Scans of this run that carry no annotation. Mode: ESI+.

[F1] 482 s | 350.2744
93.950 / 6; 100.094 / 6; 105.068 / 5; 118.071 / 8; 128.069 / 7; 134.107 / 6; 144.093 / 5; 148.086 / 5
149.069 / 6; 151.083 / 6; 157.100 / 9; 160.125 / 6; 163.067 / 6; 171.113 / 6; 183.102 / 6; 186.135 / 6
189.169 / 13; 194.096 / 7; 205.100 / 6; 207.100 / 31; 208.103 / 6; 284.212 / 6; 302.219 / 8; 303.232 / 6
304.206 / 5; 330.254 / 9; 348.251 / 11; 350.275 / 100

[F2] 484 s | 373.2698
116.064 / 10; 117.072 / 12; 127.055 / 9; 129.069 / 13; 143.069 / 11; 157.103 / 13; 169.065 / 9; 181.104 / 16
185.134 / 10; 201.129 / 17; 209.127 / 10; 211.144 / 14; 211.164 / 9; 225.162 / 9; 226.959 / 10; 227.178 / 13
239.179 / 9; 265.196 / 13; 293.208 / 10; 307.221 / 22; 321.179 / 9; 325.216 / 13; 326.215 / 12; 327.231 / 11
355.265 / 10; 370.251 / 12; 371.248 / 26; 373.270 / 100

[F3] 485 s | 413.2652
152.082 / 7; 166.086 / 8; 192.116 / 8; 206.127 / 15; 213.128 / 10; 213.179 / 7; 245.150 / 24; 246.158 / 11
247.131 / 11; 248.140 / 7; 253.156 / 12; 262.143 / 7; 286.192 / 38; 287.187 / 16; 301.175 / 14; 303.191 / 13
309.222 / 7; 315.194 / 10; 327.195 / 66; 328.193 / 10; 337.241 / 8; 347.275 / 7; 367.235 / 11; 394.271 / 7
395.256 / 16; 396.260 / 20; 411.307 / 10; 413.266 / 100

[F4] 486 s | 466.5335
117.989 / 8; 143.037 / 7; 143.089 / 7; 145.012 / 11; 157.096 / 8; 171.084 / 10; 173.068 / 7; 205.089 / 7
207.114 / 7; 221.041 / 8; 227.079 / 7; 228.094 / 8; 240.881 / 8; 242.288 / 7; 249.982 / 7; 251.192 / 10
265.956 / 9; 339.150 / 9; 341.217 / 8; 344.194 / 8; 365.136 / 7; 384.313 / 7; 407.188 / 7; 419.300 / 10
463.261 / 13; 463.292 / 17; 464.272 / 8; 466.533 / 100

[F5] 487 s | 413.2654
173.092 / 9; 200.154 / 6; 205.121 / 11; 206.126 / 25; 207.099 / 63; 208.101 / 12; 213.127 / 9; 217.155 / 8
230.128 / 9; 235.132 / 7; 245.150 / 11; 246.160 / 29; 247.132 / 63; 248.136 / 15; 253.157 / 6; 275.158 / 8
278.151 / 7; 286.191 / 9; 287.161 / 47; 288.167 / 9; 315.187 / 6; 327.192 / 42; 345.236 / 14; 355.261 / 7
393.226 / 8; 395.257 / 14; 396.257 / 12; 413.268 / 100

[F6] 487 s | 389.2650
105.072 / 7; 129.073 / 8; 131.086 / 11; 143.083 / 8; 145.103 / 8; 147.114 / 8; 149.020 / 8; 159.857 / 9
167.078 / 7; 175.106 / 7; 179.070 / 17; 183.134 / 7; 193.085 / 9; 204.112 / 9; 213.007 / 10; 215.139 / 8
256.178 / 7; 257.243 / 10; 263.182 / 12; 291.087 / 8; 297.115 / 9; 307.223 / 7; 309.233 / 7; 324.092 / 8
372.267 / 18; 386.298 / 8; 387.253 / 9; 389.267 / 100

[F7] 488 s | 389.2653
110.036 / 5; 121.103 / 5; 131.077 / 6; 137.062 / 6; 143.084 / 5; 147.085 / 6; 151.073 / 5; 167.073 / 5
173.092 / 8; 179.068 / 6; 206.122 / 5; 222.173 / 6; 251.165 / 14; 252.163 / 5; 261.113 / 6; 263.095 / 6
263.161 / 22; 264.166 / 5; 299.159 / 5; 301.184 / 6; 313.880 / 5; 331.334 / 6; 335.287 / 6; 341.364 / 5
346.161 / 6; 371.247 / 8; 380.278 / 6; 389.267 / 100

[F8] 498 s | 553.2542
119.088 / 6; 144.081 / 5; 181.103 / 6; 183.142 / 4; 208.897 / 5; 215.162 / 5; 234.145 / 4; 253.116 / 5
286.312 / 5; 319.117 / 4; 327.242 / 5; 329.221 / 4; 365.267 / 5; 381.653 / 8; 383.221 / 4; 455.348 / 4
482.261 / 4; 489.473 / 5; 519.020 / 4; 519.260 / 6; 527.977 / 10; 528.976 / 6; 533.419 / 6; 549.834 / 4
551.118 / 4; 551.352 / 20; 551.464 / 4; 553.254 / 100

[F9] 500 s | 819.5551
161.057 / 21; 177.090 / 25; 178.096 / 14; 178.129 / 10; 190.097 / 12; 207.149 / 11; 217.088 / 10; 217.152 / 11
226.956 / 11; 245.112 / 18; 248.147 / 11; 248.722 / 11; 271.126 / 15; 277.144 / 57; 278.135 / 15; 285.146 / 12
287.239 / 11; 289.138 / 14; 311.153 / 11; 372.298 / 15; 373.220 / 13; 377.195 / 18; 405.224 / 11; 423.234 / 12
525.399 / 11; 675.474 / 11; 817.524 / 31; 819.556 / 100

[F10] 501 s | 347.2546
109.099 / 4; 119.083 / 4; 125.057 / 4; 149.901 / 5; 155.110 / 5; 156.115 / 4; 168.098 / 4; 173.126 / 4
189.127 / 4; 201.132 / 4; 202.155 / 4; 205.158 / 7; 215.148 / 5; 232.140 / 5; 239.191 / 4; 239.237 / 5
258.227 / 4; 282.219 / 4; 283.233 / 4; 299.197 / 4; 301.218 / 5; 315.752 / 4; 335.196 / 4; 344.700 / 5
345.154 / 4; 345.239 / 100; 345.343 / 4; 347.256 / 47

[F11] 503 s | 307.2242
97.102 / 2; 107.089 / 2; 109.105 / 3; 111.133 / 2; 113.097 / 3; 123.115 / 3; 125.131 / 4; 133.101 / 3
147.119 / 3; 152.112 / 2; 153.944 / 2; 163.149 / 3; 167.142 / 2; 175.147 / 3; 177.170 / 2; 197.155 / 3
217.155 / 2; 220.207 / 2; 221.232 / 2; 240.205 / 2; 245.225 / 8; 247.249 / 2; 253.972 / 2; 254.220 / 2
263.239 / 7; 264.239 / 2; 305.159 / 12; 307.225 / 100

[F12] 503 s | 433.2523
128.060 / 9; 137.062 / 9; 149.008 / 9; 159.080 / 11; 178.124 / 9; 188.792 / 8; 208.078 / 10; 211.043 / 8
226.954 / 14; 229.075 / 9; 229.132 / 9; 235.130 / 85; 238.026 / 8; 259.136 / 11; 284.850 / 8; 297.211 / 12
318.321 / 9; 331.084 / 8; 365.266 / 100; 365.369 / 8; 366.271 / 22; 375.195 / 8; 378.402 / 9; 387.254 / 33
388.243 / 13; 397.241 / 9; 431.194 / 9; 431.287 / 8

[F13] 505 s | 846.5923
161.058 / 33; 162.056 / 22; 208.072 / 21; 209.078 / 100; 235.255 / 21; 249.114 / 28; 261.110 / 33; 275.122 / 47
289.138 / 35; 309.128 / 87; 327.157 / 35; 339.081 / 21; 343.146 / 25; 345.169 / 29; 362.165 / 22; 365.264 / 32
375.177 / 29; 376.169 / 29; 385.309 / 22; 409.187 / 30; 440.802 / 21; 475.224 / 48; 575.279 / 22; 767.538 / 22
799.539 / 23; 817.542 / 48; 844.509 / 21; 846.604 / 39

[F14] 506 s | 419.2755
97.100 / 5; 121.101 / 5; 147.066 / 5; 150.132 / 7; 157.101 / 6; 162.033 / 7; 195.031 / 6; 200.168 / 6
201.163 / 5; 207.054 / 5; 215.027 / 7; 216.999 / 6; 222.095 / 5; 222.992 / 5; 233.128 / 5; 235.112 / 6
251.046 / 6; 266.076 / 5; 277.133 / 5; 278.250 / 6; 282.162 / 7; 289.087 / 5; 332.160 / 5; 377.252 / 5
381.190 / 6; 399.211 / 6; 417.375 / 8; 419.276 / 100

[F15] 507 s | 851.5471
149.060 / 6; 161.060 / 12; 163.072 / 4; 189.088 / 10; 209.077 / 23; 210.083 / 5; 217.119 / 4; 261.109 / 12
275.124 / 6; 276.126 / 5; 289.142 / 8; 309.129 / 28; 311.138 / 5; 327.157 / 6; 328.158 / 4; 343.153 / 4
361.163 / 4; 375.178 / 13; 409.183 / 10; 410.187 / 5; 457.219 / 4; 475.235 / 8; 509.236 / 14; 531.397 / 5
817.540 / 13; 818.549 / 6; 833.535 / 5; 851.548 / 100

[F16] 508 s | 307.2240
87.903 / 4; 126.005 / 4; 133.104 / 3; 134.959 / 4; 135.118 / 4; 175.106 / 4; 205.129 / 4; 213.057 / 4
225.923 / 4; 226.273 / 4; 257.154 / 4; 305.156 / 27; 307.224 / 100

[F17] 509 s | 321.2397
109.098 / 6; 159.115 / 6; 161.097 / 6; 188.131 / 8; 229.964 / 6; 271.208 / 8; 275.197 / 9; 278.231 / 6
280.223 / 6; 318.307 / 8; 319.141 / 4; 319.222 / 19; 321.240 / 100

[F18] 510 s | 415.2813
135.105 / 7; 145.043 / 8; 154.050 / 9; 159.088 / 9; 161.135 / 8; 179.185 / 8; 207.101 / 9; 232.091 / 9
245.148 / 13; 285.183 / 9; 286.192 / 17; 289.178 / 9; 297.188 / 9; 315.195 / 15; 316.187 / 8; 326.207 / 9
327.193 / 54; 328.198 / 21; 329.254 / 9; 332.197 / 8; 344.205 / 8; 356.724 / 9; 369.237 / 12; 396.321 / 8
397.267 / 24; 398.270 / 16; 413.282 / 12; 415.283 / 100

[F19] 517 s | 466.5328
95.084 / 11; 135.121 / 8; 149.095 / 8; 171.037 / 7; 173.094 / 8; 187.060 / 8; 221.186 / 9; 246.098 / 8
283.182 / 7; 343.223 / 9; 353.853 / 8; 366.224 / 10; 378.196 / 8; 382.228 / 9; 449.379 / 5; 463.304 / 22
463.777 / 11; 464.302 / 7; 464.349 / 9; 466.534 / 100

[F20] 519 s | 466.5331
127.068 / 6; 133.106 / 8; 164.007 / 7; 167.106 / 6; 191.068 / 8; 196.050 / 6; 235.105 / 7; 242.277 / 6
243.097 / 8; 247.001 / 7; 261.132 / 7; 274.099 / 6; 295.195 / 7; 299.224 / 7; 309.173 / 7; 378.169 / 8
391.269 / 7; 392.309 / 6; 400.301 / 7; 401.289 / 7; 424.139 / 10; 442.177 / 7; 447.180 / 6; 463.271 / 12
463.770 / 13; 464.292 / 8; 464.782 / 6; 466.532 / 100

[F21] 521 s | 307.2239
109.100 / 2; 119.016 / 1; 127.073 / 1; 127.113 / 2; 161.095 / 2; 161.137 / 2; 165.126 / 2; 167.003 / 2
172.098 / 1; 177.092 / 2; 183.098 / 2; 191.071 / 2; 192.833 / 1; 202.982 / 1; 203.144 / 2; 216.876 / 2
219.030 / 1; 228.924 / 2; 235.160 / 1; 239.238 / 1; 263.205 / 1; 287.246 / 2; 289.172 / 1; 297.228 / 1
305.158 / 14; 305.200 / 2; 305.240 / 4; 307.225 / 100

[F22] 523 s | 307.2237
63.914 / 3; 107.091 / 2; 133.097 / 2; 163.145 / 2; 166.012 / 2; 169.881 / 2; 177.927 / 2; 184.891 / 2
213.045 / 2; 236.912 / 2; 249.148 / 2; 257.249 / 2; 298.179 / 2; 300.138 / 2; 304.970 / 2; 305.117 / 3
305.158 / 23; 305.212 / 4; 305.254 / 3; 307.225 / 100

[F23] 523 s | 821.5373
149.059 / 12; 161.060 / 8; 164.079 / 9; 177.088 / 17; 179.068 / 40; 180.065 / 17; 189.087 / 27; 197.093 / 10
203.070 / 9; 271.130 / 11; 275.137 / 10; 277.132 / 13; 279.121 / 15; 285.152 / 8; 289.135 / 10; 289.893 / 8
361.169 / 9; 375.249 / 8; 379.170 / 11; 390.270 / 11; 419.231 / 9; 443.241 / 13; 455.280 / 8; 503.301 / 9
817.542 / 12; 818.547 / 9; 819.558 / 44; 821.535 / 100

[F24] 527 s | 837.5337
132.093 / 10; 189.088 / 33; 191.101 / 12; 217.114 / 13; 226.956 / 25; 245.116 / 17; 246.116 / 11; 265.104 / 13
275.126 / 12; 288.126 / 11; 289.141 / 15; 291.155 / 11; 292.127 / 15; 295.114 / 19; 310.129 / 10; 335.150 / 18
349.212 / 10; 389.195 / 23; 395.159 / 13; 396.171 / 12; 407.139 / 13; 475.226 / 13; 561.422 / 10; 819.530 / 11
833.491 / 12; 834.523 / 12; 835.550 / 46; 837.538 / 100

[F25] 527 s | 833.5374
137.062 / 27; 141.125 / 27; 161.054 / 36; 161.102 / 35; 189.090 / 43; 191.066 / 53; 195.064 / 35; 263.082 / 41
289.142 / 27; 293.146 / 41; 293.292 / 29; 331.783 / 30; 335.144 / 31; 345.163 / 39; 348.283 / 28; 363.188 / 29
394.185 / 50; 403.305 / 28; 415.289 / 35; 433.375 / 49; 441.287 / 35; 467.352 / 30; 473.261 / 29; 479.351 / 30
495.208 / 37; 504.941 / 27; 831.510 / 28; 833.537 / 100

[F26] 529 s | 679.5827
161.062 / 4; 172.132 / 4; 227.148 / 4; 266.080 / 4; 299.249 / 4; 303.277 / 4; 313.750 / 4; 315.844 / 4
318.247 / 4; 323.255 / 4; 325.243 / 4; 330.273 / 4; 335.229 / 4; 337.241 / 7; 339.777 / 5; 343.218 / 4
346.246 / 4; 349.256 / 4; 351.289 / 100; 352.292 / 19; 353.301 / 7; 355.254 / 4; 397.186 / 4; 466.208 / 4
470.334 / 4; 485.264 / 4; 616.409 / 4; 677.581 / 4

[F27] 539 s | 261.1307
141.070 / 9; 167.139 / 10; 199.034 / 11; 199.127 / 15; 217.149 / 8; 236.120 / 9; 259.076 / 5; 259.219 / 8
261.132 / 100

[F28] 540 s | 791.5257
109.100 / 8; 110.044 / 7; 137.048 / 7; 149.058 / 21; 161.059 / 6; 163.073 / 9; 165.098 / 6; 178.060 / 7
189.088 / 30; 202.144 / 6; 217.089 / 7; 249.110 / 37; 289.142 / 12; 316.155 / 9; 331.160 / 10; 349.165 / 15
361.159 / 6; 391.284 / 8; 431.348 / 6; 443.346 / 6; 463.243 / 6; 758.515 / 11; 787.377 / 8; 787.592 / 7
788.569 / 10; 789.472 / 9; 789.551 / 9; 791.528 / 100

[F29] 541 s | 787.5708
129.068 / 37; 133.104 / 44; 135.040 / 35; 145.096 / 44; 147.112 / 33; 149.056 / 42; 177.126 / 35; 189.088 / 85
249.109 / 100; 257.115 / 34; 261.150 / 49; 263.227 / 41; 289.138 / 95; 303.259 / 42; 303.315 / 34; 349.163 / 83
361.192 / 62; 387.255 / 38; 423.346 / 41; 424.365 / 35; 431.285 / 36; 445.893 / 38; 449.211 / 57; 621.469 / 42
650.853 / 38; 785.451 / 40; 785.555 / 36; 787.560 / 60

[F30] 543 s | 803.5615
112.993 / 3; 177.089 / 14; 189.089 / 10; 207.097 / 5; 233.116 / 6; 245.113 / 8; 259.131 / 11; 260.130 / 3
261.145 / 15; 262.150 / 5; 273.143 / 13; 274.192 / 3; 277.140 / 18; 279.124 / 4; 307.141 / 4; 315.136 / 5
361.194 / 8; 377.195 / 6; 381.210 / 5; 443.235 / 4; 444.239 / 5; 462.255 / 5; 535.347 / 3; 543.288 / 4
769.563 / 5; 770.587 / 4; 801.533 / 5; 803.562 / 100

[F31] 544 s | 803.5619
177.089 / 10; 189.088 / 3; 190.094 / 4; 193.082 / 5; 193.143 / 4; 235.142 / 3; 245.115 / 7; 261.148 / 7
262.125 / 3; 265.139 / 3; 267.103 / 3; 273.145 / 9; 275.165 / 3; 277.142 / 14; 289.136 / 7; 337.210 / 3
343.187 / 4; 361.198 / 5; 373.198 / 3; 377.192 / 8; 461.252 / 3; 515.401 / 4; 523.596 / 3; 561.305 / 7
562.318 / 4; 769.560 / 5; 801.546 / 6; 803.562 / 100

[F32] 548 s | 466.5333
117.068 / 7; 141.127 / 6; 142.999 / 5; 175.960 / 5; 211.149 / 5; 214.255 / 5; 218.962 / 7; 242.279 / 9
264.048 / 5; 264.921 / 6; 282.128 / 5; 299.194 / 5; 323.193 / 6; 330.917 / 6; 396.143 / 4; 417.790 / 9
421.304 / 5; 462.490 / 5; 463.277 / 4; 463.393 / 7; 463.770 / 6; 464.272 / 7; 464.782 / 6; 466.535 / 100

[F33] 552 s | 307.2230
52.005 / 4; 95.080 / 4; 146.810 / 5; 149.083 / 5; 156.895 / 5; 174.025 / 4; 194.051 / 4; 199.063 / 4
215.002 / 4; 219.997 / 4; 240.905 / 4; 245.109 / 4; 249.186 / 5; 253.262 / 6; 265.149 / 4; 277.173 / 4
279.194 / 5; 282.072 / 5; 290.046 / 6; 290.171 / 6; 303.221 / 4; 304.304 / 4; 305.158 / 46; 305.208 / 8
307.224 / 100

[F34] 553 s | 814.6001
109.100 / 48; 149.099 / 62; 158.962 / 47; 161.057 / 64; 175.073 / 82; 177.091 / 64; 187.111 / 46; 189.087 / 66
229.121 / 67; 249.110 / 66; 261.112 / 60; 263.163 / 63; 275.127 / 97; 277.142 / 80; 287.239 / 47; 289.147 / 91
293.135 / 70; 319.156 / 100; 329.167 / 61; 341.176 / 90; 343.209 / 48; 357.209 / 47; 375.173 / 64; 389.429 / 48
407.236 / 49; 531.401 / 45; 783.523 / 87; 812.584 / 56

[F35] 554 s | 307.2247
109.100 / 4; 135.081 / 5; 163.144 / 5; 190.140 / 6; 208.253 / 5; 233.120 / 5; 259.979 / 5; 267.858 / 4
305.043 / 4; 305.158 / 57; 305.210 / 5; 305.237 / 4; 307.225 / 100

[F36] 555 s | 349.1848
107.085 / 7; 123.117 / 7; 145.098 / 6; 147.114 / 7; 153.164 / 8; 179.116 / 7; 189.181 / 6; 200.980 / 7
213.159 / 7; 215.151 / 8; 220.219 / 7; 227.169 / 7; 242.973 / 7; 273.155 / 6; 278.018 / 6; 301.246 / 6
305.242 / 5; 306.275 / 5; 311.125 / 8; 331.196 / 6; 345.062 / 6; 347.131 / 7; 347.206 / 11; 347.257 / 9
347.310 / 8; 349.185 / 100

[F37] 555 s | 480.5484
119.083 / 9; 145.110 / 7; 157.058 / 10; 182.197 / 7; 199.040 / 7; 202.138 / 9; 205.151 / 9; 247.105 / 7
256.292 / 7; 385.324 / 9; 393.213 / 7; 451.369 / 7; 478.270 / 11; 480.549 / 100

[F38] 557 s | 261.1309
109.100 / 5; 116.992 / 5; 139.005 / 5; 180.940 / 5; 201.129 / 5; 243.125 / 7; 258.102 / 6; 258.278 / 6
259.117 / 10; 259.166 / 4; 259.201 / 7; 259.284 / 10; 261.131 / 100

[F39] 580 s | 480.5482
206.050 / 5; 207.060 / 5; 228.271 / 7; 235.124 / 6; 257.297 / 7; 263.143 / 6; 269.202 / 5; 330.230 / 5
371.181 / 5; 391.215 / 5; 400.903 / 5; 402.271 / 6; 446.273 / 6; 455.952 / 8; 460.352 / 5; 472.724 / 6
478.340 / 6; 478.558 / 7; 480.547 / 100

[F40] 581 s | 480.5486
131.970 / 4; 199.063 / 5; 210.116 / 5; 211.124 / 5; 228.271 / 4; 242.288 / 5; 256.305 / 4; 257.304 / 5
258.272 / 5; 271.136 / 5; 291.233 / 5; 296.152 / 4; 314.180 / 7; 329.243 / 4; 370.219 / 4; 377.230 / 4
391.187 / 4; 402.243 / 7; 409.222 / 4; 422.293 / 4; 435.229 / 4; 478.162 / 4; 478.473 / 4; 478.523 / 5
480.550 / 100

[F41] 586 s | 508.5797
151.078 / 10; 188.104 / 9; 205.080 / 6; 216.921 / 6; 232.122 / 9; 269.938 / 6; 301.184 / 6; 307.901 / 7
320.249 / 7; 333.195 / 9; 362.710 / 6; 374.883 / 6; 383.167 / 8; 421.230 / 7; 429.320 / 7; 433.238 / 9
441.258 / 7; 441.308 / 6; 442.182 / 7; 443.313 / 9; 459.367 / 8; 468.519 / 6; 481.803 / 7; 499.845 / 8
501.287 / 6; 505.937 / 6; 506.595 / 9; 508.583 / 100

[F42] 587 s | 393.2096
116.053 / 8; 129.986 / 5; 147.083 / 5; 147.121 / 7; 149.020 / 12; 158.966 / 8; 184.986 / 6; 191.140 / 6
195.120 / 5; 221.082 / 6; 269.192 / 6; 307.168 / 6; 313.165 / 5; 329.243 / 9; 346.787 / 6; 347.173 / 7
353.181 / 7; 390.257 / 9; 391.167 / 5; 391.352 / 5; 393.209 / 100

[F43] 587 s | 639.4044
109.098 / 9; 131.084 / 9; 149.057 / 10; 158.960 / 8; 175.040 / 8; 195.031 / 7; 211.019 / 8; 226.950 / 10
253.018 / 7; 284.267 / 8; 362.926 / 9; 398.901 / 8; 401.939 / 8; 418.266 / 9; 420.234 / 8; 435.162 / 7
437.186 / 10; 444.801 / 8; 538.751 / 8; 545.359 / 7; 554.300 / 8; 569.309 / 15; 571.302 / 7; 573.793 / 10
631.132 / 8; 636.674 / 11; 637.409 / 11; 639.406 / 100

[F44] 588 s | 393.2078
95.092 / 6; 137.097 / 6; 149.021 / 7; 158.964 / 10; 226.950 / 7; 227.971 / 7; 230.025 / 7; 231.952 / 10
255.169 / 7; 323.122 / 7; 362.191 / 9; 368.257 / 6; 390.215 / 6; 390.256 / 7; 390.349 / 6; 391.156 / 7
391.198 / 12; 393.211 / 100

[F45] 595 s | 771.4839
134.998 / 7; 158.963 / 10; 177.084 / 9; 209.049 / 7; 214.159 / 10; 226.875 / 10; 226.950 / 30; 245.112 / 9
273.148 / 8; 330.885 / 9; 346.209 / 7; 362.922 / 16; 430.909 / 29; 498.900 / 26; 498.964 / 9; 533.295 / 7
566.892 / 16; 567.908 / 11; 575.520 / 8; 581.414 / 8; 599.206 / 10; 615.885 / 9; 634.878 / 11; 640.426 / 9
657.619 / 8; 702.844 / 8; 769.498 / 9; 771.481 / 100

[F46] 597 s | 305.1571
150.968 / 5; 217.199 / 6; 235.130 / 4; 236.983 / 4; 248.138 / 4; 256.015 / 4; 259.091 / 5; 286.009 / 4
303.108 / 10; 303.145 / 5; 303.195 / 5; 305.158 / 100

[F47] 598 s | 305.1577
90.978 / 4; 149.027 / 4; 155.178 / 5; 158.122 / 4; 216.900 / 4; 235.127 / 5; 238.909 / 6; 238.951 / 4
281.273 / 3; 303.115 / 9; 305.158 / 100

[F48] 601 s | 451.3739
129.050 / 7; 147.095 / 6; 178.988 / 6; 211.115 / 9; 213.182 / 7; 241.187 / 6; 248.960 / 6; 331.149 / 6
340.317 / 7; 389.288 / 6; 413.265 / 32; 414.161 / 6; 414.264 / 10; 419.251 / 6; 448.274 / 6; 448.360 / 5
449.210 / 6; 449.363 / 6; 449.768 / 6; 451.374 / 100

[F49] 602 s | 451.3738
135.118 / 5; 166.084 / 6; 175.111 / 5; 216.159 / 5; 232.118 / 7; 245.114 / 6; 249.108 / 5; 265.142 / 4
274.096 / 6; 277.209 / 5; 279.198 / 8; 318.793 / 5; 336.863 / 4; 362.233 / 7; 382.108 / 5; 386.188 / 6
394.216 / 4; 413.266 / 19; 419.250 / 5; 437.158 / 5; 446.121 / 5; 448.360 / 5; 448.460 / 3; 449.194 / 5
449.296 / 6; 451.376 / 100

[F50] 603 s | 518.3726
62.898 / 60; 120.078 / 39; 155.101 / 48; 189.134 / 59; 207.135 / 58; 257.163 / 48; 270.312 / 34; 325.075 / 43
359.179 / 68; 361.183 / 51; 379.905 / 48; 389.308 / 43; 405.843 / 39; 426.722 / 41; 435.204 / 43; 451.370 / 70
451.420 / 60; 470.468 / 43; 473.321 / 53; 474.938 / 49; 485.293 / 46; 485.808 / 53; 492.578 / 50; 503.295 / 42
515.285 / 41; 515.323 / 100; 515.811 / 49; 516.370 / 62

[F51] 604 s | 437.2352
146.112 / 8; 165.164 / 10; 171.081 / 8; 184.888 / 5; 205.197 / 12; 207.083 / 10; 253.877 / 13; 301.944 / 8
311.115 / 8; 312.207 / 13; 347.328 / 9; 371.197 / 8; 378.212 / 13; 402.762 / 8; 421.324 / 8; 434.206 / 9
434.755 / 9; 435.222 / 9; 435.282 / 9; 435.370 / 10; 435.465 / 8; 437.235 / 100

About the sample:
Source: Cyanobacteria
MS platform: maXis
Preparation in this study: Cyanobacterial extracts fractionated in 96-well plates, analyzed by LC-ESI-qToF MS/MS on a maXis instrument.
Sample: method: LC-ESI-qToF MS/MS, maXis
Project: Cyanobacteria
MassIVE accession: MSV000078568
